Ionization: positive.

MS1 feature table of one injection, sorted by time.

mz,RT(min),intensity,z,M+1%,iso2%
827.335,7.27,7.8e4,-,-,-
666.334,7.27,7.1e4,-,-,-
223.060,7.27,6.9e4,-,-,-
161.080,7.27,4.5e4,-,-,-
670.789,7.30,4.1e5,2,60,-
453.756,7.30,3.5e5,2,48,-
431.530,7.30,2.8e5,3,88,-
647.786,7.30,2.3e5,2,52,-
201.148,7.30,2.1e5,-,-,-
380.228,7.30,2.0e5,-,-,-
662.262,7.30,1.9e5,2,83,-
657.328,7.30,1.5e5,2,58,-
1240.597,7.30,1.0e5,-,-,-
133.049,7.30,9.4e4,-,-,-
701.354,7.30,9.3e4,2,77,-
579.298,7.30,6.7e4,-,-,-
1278.099,7.30,6.5e4,-,-,-
669.795,7.30,5.8e4,-,-,-
525.778,7.32,3.8e5,2,59,-
444.751,7.32,3.8e5,2,40,-
1160.578,7.32,2.1e5,1,67,-
536.769,7.32,2.1e5,2,40,-
378.730,7.32,2.0e5,-,-,-
366.212,7.32,1.8e5,-,-,-
608.379,7.32,1.4e5,-,-,-
363.725,7.32,1.3e5,-,-,-
1064.529,7.32,1.2e5,1,74,-
548.307,7.32,1.1e5,-,-,-
888.496,7.32,9.8e4,-,-,-
169.122,7.32,9.7e4,-,-,-
756.453,7.32,9.2e4,-,-,-
659.325,7.32,7.4e4,-,-,-
541.280,7.32,7.0e4,-,-,-
579.191,7.32,4.7e4,-,-,-
576.389,7.35,2.9e5,-,-,-
296.269,7.35,2.6e5,-,-,-
247.190,7.35,2.4e5,-,-,-
525.286,7.35,1.7e5,-,-,-
574.374,7.35,1.5e5,-,-,-
828.438,7.35,1.3e5,-,-,-
